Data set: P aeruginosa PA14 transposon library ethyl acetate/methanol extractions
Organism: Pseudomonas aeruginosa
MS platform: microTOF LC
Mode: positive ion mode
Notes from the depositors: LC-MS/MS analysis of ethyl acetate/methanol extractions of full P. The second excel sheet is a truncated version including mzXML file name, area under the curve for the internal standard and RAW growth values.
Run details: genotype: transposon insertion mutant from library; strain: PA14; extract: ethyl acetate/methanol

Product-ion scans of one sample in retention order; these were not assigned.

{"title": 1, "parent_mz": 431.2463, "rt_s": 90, "mz_values": [86.097,120.065,132.077,142.121,152.108,169.128,171.118,183.103,217.118,218.133,235.116,241.077,245.132,394.184], "intensity_values": [24,10,8,9,18,17,8,10,100,17,8,8,9,8]}

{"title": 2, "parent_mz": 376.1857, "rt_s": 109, "mz_values": [125.071,138.090,153.101,166.053,181.093,183.151,184.096,217.096,227.133,229.152,239.139,240.140,294.185,312.189], "intensity_values": [17,13,23,12,19,24,10,13,12,70,44,13,13,100]}

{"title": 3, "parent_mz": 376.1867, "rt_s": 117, "mz_values": [72.087,104.057,116.070,125.067,130.071,136.079,168.122,185.101,229.152,233.128,261.146,279.130,294.176,312.191], "intensity_values": [11,11,24,13,10,32,10,10,41,100,10,12,24,52]}

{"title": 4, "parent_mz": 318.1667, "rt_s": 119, "mz_values": [70.068,84.081,120.083,125.073,147.115,153.100,173.122,203.117,217.135,227.118,244.165,255.112,300.170,301.171], "intensity_values": [11,10,15,10,12,13,7,10,11,33,19,14,100,12]}

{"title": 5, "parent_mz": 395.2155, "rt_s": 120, "mz_values": [70.068,110.073,155.094,176.085,211.141,217.117,218.124,221.100,238.127,249.099,266.126,267.126,328.135,363.180], "intensity_values": [17,37,54,13,14,42,11,9,11,11,100,16,13,11]}

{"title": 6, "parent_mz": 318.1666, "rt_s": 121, "mz_values": [70.065,84.080,120.080,125.072,146.062,147.111,153.104,181.095,227.119,244.166,255.115,256.114,300.172,301.173], "intensity_values": [26,20,8,20,8,19,21,16,35,45,27,8,100,21]}

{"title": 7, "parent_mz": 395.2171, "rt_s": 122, "mz_values": [86.099,110.072,155.093,204.079,217.119,218.116,235.120,238.127,249.095,266.127,328.148,334.181,345.169,363.171], "intensity_values": [15,100,76,15,82,19,34,20,43,67,22,17,20,18]}

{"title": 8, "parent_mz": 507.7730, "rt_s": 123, "mz_values": [110.073,155.092,208.105,217.118,218.124,235.121,246.124,266.126,314.172,345.166,346.158,363.179,473.225,474.208], "intensity_values": [15,18,14,100,12,10,12,27,65,25,24,19,10,29]}

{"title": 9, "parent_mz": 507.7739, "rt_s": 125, "mz_values": [110.072,191.083,208.106,217.117,235.120,237.118,266.126,314.171,328.184,345.168,346.152,363.178,474.210,491.234], "intensity_values": [24,15,14,100,12,15,30,54,12,19,24,25,18,12]}

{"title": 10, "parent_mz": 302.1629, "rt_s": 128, "mz_values": [70.067,72.082,84.046,91.053,130.050,136.076,147.080,169.135,197.129,198.128,227.099,233.129,234.130,244.126], "intensity_values": [94,17,28,17,46,37,28,87,50,16,36,100,23,25]}

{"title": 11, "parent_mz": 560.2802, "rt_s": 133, "mz_values": [70.067,120.079,141.102,147.078,169.097,183.149,201.117,203.100,215.141,217.120,229.147,231.102,245.113,360.195], "intensity_values": [9,16,13,15,35,9,11,17,19,29,11,21,100,17]}

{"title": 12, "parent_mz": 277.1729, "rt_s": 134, "mz_values": [70.065,84.045,86.097,130.049,147.076,169.134,183.150,184.150,197.130,211.144,212.146,227.103,244.128,264.209], "intensity_values": [41,16,32,36,26,69,100,26,12,71,23,14,38,12]}

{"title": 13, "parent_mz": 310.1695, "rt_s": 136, "mz_values": [70.068,84.083,104.051,115.089,120.082,129.108,130.085,147.113,148.118,217.134,218.138,226.157,244.165,300.171], "intensity_values": [42,8,32,7,24,15,23,53,9,58,11,18,100,18]}

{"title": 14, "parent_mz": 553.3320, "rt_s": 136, "mz_values": [147.077,183.149,211.144,212.106,229.154,244.129,245.131,310.212,343.196], "intensity_values": [15,20,28,5,16,100,10,7,4]}

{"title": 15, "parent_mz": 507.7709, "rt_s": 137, "mz_values": [70.067,110.074,181.098,215.140,217.121,235.117,266.123,314.173,315.167,345.172,346.153,363.182,474.213,475.216], "intensity_values": [54,26,32,34,100,39,46,68,22,29,34,48,41,23]}

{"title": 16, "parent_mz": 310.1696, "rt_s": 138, "mz_values": [70.066,84.082,104.053,120.082,129.103,130.090,147.113,181.105,217.133,218.136,226.154,244.165,245.154,300.167], "intensity_values": [31,21,16,21,9,8,29,6,27,11,24,100,9,16]}

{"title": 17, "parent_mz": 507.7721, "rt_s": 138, "mz_values": [70.068,191.086,217.117,218.119,229.152,235.119,244.167,266.120,314.168,339.207,345.165,363.177,446.213,474.208], "intensity_values": [13,15,100,18,22,16,28,42,60,14,33,23,14,46]}

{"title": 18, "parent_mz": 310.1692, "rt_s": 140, "mz_values": [70.066,84.081,104.054,120.082,129.104,130.086,147.112,209.126,217.131,226.151,227.126,244.166,245.133,300.177], "intensity_values": [27,31,10,21,8,28,54,11,44,24,8,100,11,9]}

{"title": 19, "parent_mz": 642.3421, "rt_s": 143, "mz_values": [70.068,115.091,198.125,212.104,226.120,227.124,229.132,230.115,312.156,355.162,357.184,455.222,472.240,473.237], "intensity_values": [15,27,31,15,100,16,17,17,22,60,20,23,100,23]}

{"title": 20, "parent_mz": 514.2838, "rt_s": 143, "mz_values": [107.043,116.070,183.146,187.069,197.126,215.138,229.156,243.137,245.119,256.128,257.129,261.133,284.127,416.225], "intensity_values": [9,11,9,14,12,18,100,14,12,17,9,9,23,13]}

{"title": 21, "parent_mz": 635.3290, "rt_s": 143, "mz_values": [86.097,147.078,181.097,203.120,217.115,218.119,244.129,267.119,294.187,296.161,314.172,315.178,341.180,342.190], "intensity_values": [5,4,7,4,20,6,16,5,8,6,100,14,24,6]}

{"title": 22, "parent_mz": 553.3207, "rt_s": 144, "mz_values": [147.073,183.149,211.144,212.103,227.103,229.154,230.115,244.129,245.121,309.147,325.186,326.187,343.197,440.251], "intensity_values": [8,11,40,40,8,100,35,36,9,9,25,7,11,23]}

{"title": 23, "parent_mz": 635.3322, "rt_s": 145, "mz_values": [178.052,196.063,199.110,211.144,217.122,218.116,244.125,277.085,294.190,314.174,315.175,341.176,419.232,617.331], "intensity_values": [9,20,9,9,57,10,8,14,10,100,15,17,9,9]}

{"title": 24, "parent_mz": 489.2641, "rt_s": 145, "mz_values": [120.079,126.057,136.075,183.148,211.143,217.136,233.128,244.133,261.123,263.134,279.133,341.183,374.202,376.176], "intensity_values": [14,9,38,29,54,11,100,14,45,17,26,10,11,14]}

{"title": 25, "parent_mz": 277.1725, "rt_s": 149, "mz_values": [70.066,86.097,125.071,167.083,168.103,183.148,184.110,195.075,210.160,211.147,212.105,229.155,239.141,263.142], "intensity_values": [34,37,33,100,18,39,35,46,21,22,80,40,38,27]}

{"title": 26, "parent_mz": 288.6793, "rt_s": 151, "mz_values": [110.072,116.072,126.103,171.043,178.133,179.071,180.096,193.129,200.922,211.150,223.153,224.159,225.167,251.152], "intensity_values": [100,9,5,5,70,5,5,6,5,5,54,14,5,19]}

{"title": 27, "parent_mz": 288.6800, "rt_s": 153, "mz_values": [70.064,81.046,95.060,110.072,111.073,116.071,137.068,161.121,178.135,179.137,206.130,223.156,224.163,251.156], "intensity_values": [8,6,8,100,8,19,6,6,93,15,7,61,13,19]}

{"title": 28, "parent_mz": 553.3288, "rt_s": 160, "mz_values": [70.067,183.148,195.114,200.138,201.120,211.143,212.104,229.156,230.148,244.129,325.188,326.206,327.209,343.193], "intensity_values": [8,12,10,22,21,12,17,100,8,15,12,70,16,9]}

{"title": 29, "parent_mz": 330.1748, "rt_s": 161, "mz_values": [70.066,72.080,120.082,141.101,152.093,169.098,183.114,199.112,217.134,218.137,227.099,245.132,270.162,298.157], "intensity_values": [40,15,20,29,19,100,21,16,70,14,30,29,33,48]}

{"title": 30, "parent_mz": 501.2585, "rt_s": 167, "mz_values": [70.065,155.082,183.147,185.163,217.132,230.112,233.128,245.127,252.132,301.196,329.186,337.224,387.196,390.170], "intensity_values": [23,38,51,27,19,100,19,16,20,27,17,50,20,18]}

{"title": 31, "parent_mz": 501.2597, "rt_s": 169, "mz_values": [70.067,136.076,155.083,183.149,204.138,213.085,217.136,230.113,233.128,240.168,252.133,261.121,301.191,337.224], "intensity_values": [27,15,27,30,16,41,24,100,28,21,20,31,16,27]}

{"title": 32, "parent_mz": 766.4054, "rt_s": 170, "mz_values": [120.083,127.088,155.082,183.149,229.155,230.151,302.149,337.220,365.217,376.224,399.197,530.296,531.296,594.327], "intensity_values": [5,7,21,11,100,13,9,13,5,9,5,10,6,9]}

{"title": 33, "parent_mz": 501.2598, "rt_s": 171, "mz_values": [70.069,136.075,155.083,183.149,184.077,213.085,217.133,229.098,230.113,233.123,245.130,261.128,337.222,365.220], "intensity_values": [13,13,36,24,17,32,19,32,100,25,15,13,23,12]}

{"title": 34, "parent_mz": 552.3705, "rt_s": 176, "mz_values": [86.097,92.027,183.146,211.146,217.108,226.086,227.113,228.007,229.155,230.162,244.133,324.231,368.839,439.190], "intensity_values": [12,7,21,46,7,7,16,9,100,23,13,13,7,9]}

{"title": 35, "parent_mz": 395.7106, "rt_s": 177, "mz_values": [70.065,120.081,127.088,136.076,137.080,155.083,217.135,218.137,229.152,233.130,245.130,261.122,290.143,318.152], "intensity_values": [43,26,24,84,21,35,75,32,65,71,100,85,35,34]}

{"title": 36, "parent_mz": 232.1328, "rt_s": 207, "mz_values": [146.058,147.069,159.070,160.064,172.087,173.092,174.058,175.065,176.065,182.104,185.075,188.061,230.156,232.130], "intensity_values": [6,7,11,7,8,9,6,38,6,8,6,8,15,100]}

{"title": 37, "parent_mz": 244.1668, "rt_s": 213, "mz_values": [130.063,147.065,156.073,159.068,160.074,172.077,175.063,181.107,184.077,185.091,186.078,212.106,242.151,244.169], "intensity_values": [11,5,7,44,8,19,6,5,20,9,13,7,17,100]}

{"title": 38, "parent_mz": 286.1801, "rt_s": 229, "mz_values": [132.041,146.056,158.068,159.073,160.073,172.078,175.061,176.074,183.067,184.075,198.095,268.173,270.186,286.178], "intensity_values": [19,19,20,36,21,33,18,22,24,32,82,22,36,100]}

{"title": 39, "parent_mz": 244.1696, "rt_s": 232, "mz_values": [159.068,160.073,168.083,172.075,173.080,184.075,185.081,186.084,242.154,244.170], "intensity_values": [56,8,4,19,3,17,9,3,16,100]}

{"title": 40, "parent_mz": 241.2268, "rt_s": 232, "mz_values": [130.065,131.072,158.064,159.069,160.071,168.079,172.077,173.082,184.074,185.080,186.090,198.094], "intensity_values": [4,5,7,100,6,6,56,14,22,19,9,4]}

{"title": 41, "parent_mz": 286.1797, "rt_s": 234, "mz_values": [158.059,159.069,162.056,174.054,175.063,183.063,184.075,186.060,188.072,198.092,199.098,212.102,270.181,286.180], "intensity_values": [17,29,14,11,12,11,26,18,21,36,12,11,11,100]}

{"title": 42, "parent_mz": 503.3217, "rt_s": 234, "mz_values": [127.057,153.129,162.045,163.004,187.101,244.169,245.164,248.145,258.124,260.164,261.164,261.246,350.109,370.764], "intensity_values": [5,6,6,5,5,100,6,8,6,57,12,6,7,7]}

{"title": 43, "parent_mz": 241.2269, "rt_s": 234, "mz_values": [115.055,120.051,130.071,159.068,168.094,172.074,173.087,184.073,185.078,186.058,198.077,214.097,236.134,239.248], "intensity_values": [11,7,6,100,7,39,8,22,19,9,9,8,6,11]}

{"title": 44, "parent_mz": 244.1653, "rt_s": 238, "mz_values": [120.086,130.056,146.062,159.070,160.071,162.045,172.075,173.075,186.061,187.057,201.080,202.080,242.151,244.167], "intensity_values": [5,4,7,29,9,5,8,5,11,6,5,7,6,100]}

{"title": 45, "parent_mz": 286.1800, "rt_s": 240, "mz_values": [158.060,159.069,160.074,162.060,172.079,175.058,176.067,183.067,184.074,185.083,198.088,199.098,200.074,286.178], "intensity_values": [14,21,8,8,13,8,7,20,24,16,37,7,10,100]}

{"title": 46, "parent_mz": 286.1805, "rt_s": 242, "mz_values": [158.061,159.068,160.072,162.053,172.076,175.058,183.070,184.073,185.080,186.080,198.090,199.095,240.141,286.179], "intensity_values": [12,39,11,8,17,9,17,36,8,7,30,12,6,100]}

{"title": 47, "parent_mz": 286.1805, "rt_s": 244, "mz_values": [158.060,159.069,160.074,162.056,172.076,175.065,183.067,184.075,185.082,198.091,199.094,226.125,240.139,286.181], "intensity_values": [8,33,11,14,21,9,16,30,9,40,9,10,8,100]}

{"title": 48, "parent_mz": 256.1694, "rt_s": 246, "mz_values": [146.059,147.068,159.067,168.074,172.077,173.084,174.051,175.064,184.077,185.084,186.056,188.070,189.076,256.170], "intensity_values": [17,16,32,10,19,9,22,48,39,14,100,20,11,40]}

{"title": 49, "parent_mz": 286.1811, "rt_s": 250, "mz_values": [158.062,159.068,162.055,172.075,175.064,183.068,184.076,185.080,186.084,188.069,198.091,226.123,240.138,286.181], "intensity_values": [12,53,14,19,7,13,33,12,10,10,35,8,6,100]}

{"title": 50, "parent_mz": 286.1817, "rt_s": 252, "mz_values": [158.061,159.068,160.073,162.054,172.076,175.062,183.068,184.075,185.078,186.084,198.091,199.097,212.106,286.181], "intensity_values": [15,39,9,18,16,10,9,31,10,12,36,9,8,100]}

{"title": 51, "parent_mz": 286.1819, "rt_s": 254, "mz_values": [158.061,159.068,162.055,172.075,175.062,183.068,184.075,185.084,186.087,198.091,199.096,212.108,240.139,286.182], "intensity_values": [21,56,21,29,9,17,34,10,22,43,8,11,8,100]}

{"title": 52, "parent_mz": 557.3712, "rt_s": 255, "mz_values": [162.061,228.990,270.186,271.185,272.200,273.199,286.182,287.186,288.195,289.197,301.199,331.135,345.164,358.169], "intensity_values": [6,6,100,22,49,9,87,27,46,17,8,7,7,7]}

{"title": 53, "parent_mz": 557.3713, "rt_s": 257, "mz_values": [146.054,185.090,195.075,242.167,270.187,271.193,272.201,273.208,284.204,286.182,287.183,288.198,289.206,472.900], "intensity_values": [4,6,5,5,78,19,60,22,6,100,27,40,6,5]}

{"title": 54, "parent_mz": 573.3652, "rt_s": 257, "mz_values": [159.065,160.080,186.070,198.117,286.182,287.182,288.196,289.200,300.197,313.146,314.155,377.756], "intensity_values": [5,4,5,5,100,30,31,12,6,5,6,5]}

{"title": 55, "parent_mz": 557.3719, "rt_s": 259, "mz_values": [185.084,198.095,270.186,271.186,272.199,273.205,286.179,287.183,288.195,289.198], "intensity_values": [4,5,75,13,69,15,100,18,38,8]}

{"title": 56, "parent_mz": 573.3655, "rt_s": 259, "mz_values": [146.062,156.049,174.066,199.101,216.126,272.208,286.179,287.188,288.197,289.202,300.193,314.202,361.192,418.154], "intensity_values": [4,4,5,4,4,7,100,32,81,10,7,4,4,4]}

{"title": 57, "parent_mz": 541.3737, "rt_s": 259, "mz_values": [159.067,185.086,258.160,270.187,271.191,272.199,273.203,284.200,286.181,319.285,357.169], "intensity_values": [6,7,7,100,22,59,9,5,10,4,5]}

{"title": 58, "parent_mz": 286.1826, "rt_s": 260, "mz_values": [146.060,158.060,159.068,160.073,162.055,172.075,183.069,184.076,185.082,186.082,198.092,199.096,212.107,286.182], "intensity_values": [7,17,37,8,14,16,20,53,14,10,52,10,9,100]}

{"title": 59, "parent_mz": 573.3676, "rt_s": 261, "mz_values": [286.181,287.185,288.194], "intensity_values": [100,17,17]}

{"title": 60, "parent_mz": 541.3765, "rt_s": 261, "mz_values": [159.065,270.186,271.188,272.201,273.205,286.180], "intensity_values": [6,100,29,79,12,20]}

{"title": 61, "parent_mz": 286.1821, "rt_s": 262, "mz_values": [158.060,159.068,160.073,162.055,172.075,175.063,183.068,184.075,185.082,186.089,188.070,198.092,284.198,286.181], "intensity_values": [23,93,12,37,32,16,21,41,11,29,12,49,9,100]}

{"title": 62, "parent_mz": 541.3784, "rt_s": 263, "mz_values": [270.185,271.188,272.201,273.207], "intensity_values": [100,19,76,16]}

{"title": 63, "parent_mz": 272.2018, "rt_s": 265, "mz_values": [159.069,160.072,168.081,172.076,173.081,175.063,184.077,185.083,186.089,188.072,198.092,270.187,272.202], "intensity_values": [33,8,4,22,5,3,41,22,7,2,3,47,100]}

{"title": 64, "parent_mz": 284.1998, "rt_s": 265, "mz_values": [156.081,158.062,159.069,160.071,162.058,172.076,174.054,175.064,183.069,184.075,185.080,188.069,198.091,284.201], "intensity_values": [18,27,87,16,16,38,14,40,26,52,13,16,98,100]}

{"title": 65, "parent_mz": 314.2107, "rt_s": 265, "mz_values": [146.058,158.061,159.066,160.074,172.075,176.069,183.060,184.075,185.082,186.088,188.070,198.096,312.198,314.210], "intensity_values": [14,27,66,23,44,17,18,48,27,16,22,16,18,100]}

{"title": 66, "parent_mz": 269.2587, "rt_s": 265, "mz_values": [159.069,160.073,168.082,172.076,184.077,185.083,186.090,198.091], "intensity_values": [28,4,12,22,100,52,13,6]}

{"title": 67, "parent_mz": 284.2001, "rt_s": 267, "mz_values": [158.060,159.069,160.074,162.053,172.076,175.064,184.076,186.082,188.068,198.092,199.098,200.101,226.122,284.199], "intensity_values": [11,58,13,8,18,12,21,7,9,21,7,7,6,100]}

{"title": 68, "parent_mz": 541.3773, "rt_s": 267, "mz_values": [270.185,271.188,272.200,273.203], "intensity_values": [100,17,87,13]}

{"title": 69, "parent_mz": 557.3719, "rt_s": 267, "mz_values": [159.067,270.186,271.186,272.202,273.204,284.200,286.179,288.194,289.197], "intensity_values": [4,99,11,100,14,20,15,73,16]}

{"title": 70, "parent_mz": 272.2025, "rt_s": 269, "mz_values": [159.069,160.072,168.081,172.076,173.080,175.063,184.076,185.081,186.089,198.092,270.186,272.202], "intensity_values": [32,6,3,26,4,3,19,10,5,1,16,100]}

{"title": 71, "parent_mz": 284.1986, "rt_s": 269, "mz_values": [146.061,158.061,159.067,162.055,172.074,175.063,183.069,184.076,185.082,186.083,188.070,198.091,202.088,284.198], "intensity_values": [16,14,100,27,34,43,12,33,22,21,22,34,11,45]}

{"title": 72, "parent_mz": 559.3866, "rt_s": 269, "mz_values": [270.185,271.189,272.201,273.205,288.195,289.197], "intensity_values": [44,15,100,17,95,22]}

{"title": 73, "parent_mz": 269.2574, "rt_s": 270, "mz_values": [159.069,168.082,172.076,173.082,184.076,185.082,186.091,198.091], "intensity_values": [58,7,38,8,100,59,14,9]}

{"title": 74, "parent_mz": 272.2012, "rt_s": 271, "mz_values": [158.060,159.068,160.071,168.080,172.076,173.081,175.060,184.075,185.081,186.087,188.071,198.094,270.185,272.201], "intensity_values": [2,37,8,4,25,7,7,32,18,7,3,2,33,100]}

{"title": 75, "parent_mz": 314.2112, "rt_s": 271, "mz_values": [158.061,159.068,160.074,162.054,172.076,173.082,175.065,183.069,184.075,185.082,198.091,216.100,296.200,314.212], "intensity_values": [16,45,14,22,42,10,11,10,25,11,11,11,14,100]}

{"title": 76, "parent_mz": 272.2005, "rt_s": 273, "mz_values": [158.062,159.069,160.071,168.081,172.076,173.080,175.063,184.076,185.083,186.087,188.071,198.093,270.186,272.202], "intensity_values": [2,36,7,5,22,6,8,33,19,6,4,3,36,100]}

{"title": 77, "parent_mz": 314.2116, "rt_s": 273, "mz_values": [158.063,159.068,160.074,162.056,172.076,175.061,176.071,184.076,188.072,198.091,210.091,212.107,296.202,314.211], "intensity_values": [8,37,15,11,31,7,9,22,15,10,8,10,9,100]}

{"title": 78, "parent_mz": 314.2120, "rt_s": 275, "mz_values": [158.061,159.069,160.076,162.057,172.075,175.062,176.068,184.075,185.082,186.089,196.074,198.091,296.199,314.211], "intensity_values": [10,39,15,9,34,14,8,18,11,10,7,8,12,100]}

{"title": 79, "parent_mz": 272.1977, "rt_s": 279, "mz_values": [159.068,160.071,168.082,172.076,173.083,174.087,175.064,184.076,185.082,186.068,198.093,200.093,270.187,272.198], "intensity_values": [34,6,3,27,5,3,6,21,14,2,7,3,38,100]}

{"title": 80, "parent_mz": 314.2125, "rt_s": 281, "mz_values": [158.060,159.068,160.074,162.056,172.076,173.080,175.061,176.070,184.075,185.080,188.072,198.091,296.199,314.211], "intensity_values": [13,41,10,12,34,7,9,9,19,7,10,7,6,100]}

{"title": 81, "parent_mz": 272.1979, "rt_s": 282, "mz_values": [158.055,159.068,160.076,168.084,172.074,173.080,175.060,184.075,185.083,186.073,188.075,200.075,270.185,272.201], "intensity_values": [5,42,10,6,20,9,7,41,15,6,5,5,56,100]}

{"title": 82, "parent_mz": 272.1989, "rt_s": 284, "mz_values": [159.068,160.068,168.083,172.075,173.077,174.069,175.063,184.076,185.084,186.069,187.065,188.071,270.186,272.200], "intensity_values": [35,5,6,18,3,5,6,21,24,4,5,4,55,100]}

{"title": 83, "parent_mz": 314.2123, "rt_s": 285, "mz_values": [146.059,158.061,159.068,162.057,172.075,174.054,175.063,183.070,184.076,188.071,198.089,202.084,296.201,314.211], "intensity_values": [7,12,35,8,20,7,13,8,11,8,13,7,8,100]}

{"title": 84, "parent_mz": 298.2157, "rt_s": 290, "mz_values": [159.068,160.076,172.075,173.079,174.057,175.062,176.065,184.074,185.084,186.087,198.092,210.094,296.201,298.216], "intensity_values": [33,6,36,11,6,6,5,21,13,9,6,7,17,100]}

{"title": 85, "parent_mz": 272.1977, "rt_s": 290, "mz_values": [86.097,159.068,160.070,172.074,173.083,175.063,181.090,184.073,185.080,186.055,188.070,198.086,270.184,272.200], "intensity_values": [7,41,10,27,12,17,8,34,18,17,19,7,51,100]}

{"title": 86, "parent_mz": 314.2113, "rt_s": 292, "mz_values": [146.061,158.059,159.068,160.070,162.057,172.075,174.054,175.065,176.069,184.076,188.071,198.091,312.229,314.212], "intensity_values": [11,6,20,5,5,5,6,21,6,12,8,13,14,100]}

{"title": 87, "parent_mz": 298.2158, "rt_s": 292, "mz_values": [159.068,160.072,168.082,172.075,173.080,183.067,184.076,185.083,186.088,198.088,210.088,211.102,296.201,298.217], "intensity_values": [26,4,6,16,3,4,22,18,8,3,7,6,11,100]}

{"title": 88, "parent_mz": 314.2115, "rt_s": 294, "mz_values": [146.059,158.060,159.068,162.056,172.074,174.055,175.063,176.069,184.074,185.080,188.070,198.091,312.228,314.210], "intensity_values": [11,8,22,11,8,7,25,6,18,6,15,19,14,100]}

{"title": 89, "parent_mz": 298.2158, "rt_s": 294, "mz_values": [159.068,160.070,168.079,172.075,175.068,183.067,184.076,185.083,186.089,187.098,198.091,200.098,296.201,298.216], "intensity_values": [31,3,4,18,2,2,27,20,7,3,2,3,2,100]}

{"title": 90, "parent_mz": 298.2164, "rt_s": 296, "mz_values": [120.044,158.061,159.068,160.072,168.082,172.075,173.080,184.076,185.083,186.093,198.090,199.097,296.198,298.217], "intensity_values": [2,1,27,5,4,17,5,24,19,8,4,2,2,100]}

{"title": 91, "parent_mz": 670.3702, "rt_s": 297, "mz_values": [129.059,151.041,153.128,169.044,171.138,203.024,211.139,263.041,315.103,333.122,381.262,503.243,527.323,537.232], "intensity_values": [31,32,84,34,67,27,28,30,100,39,99,77,44,46]}
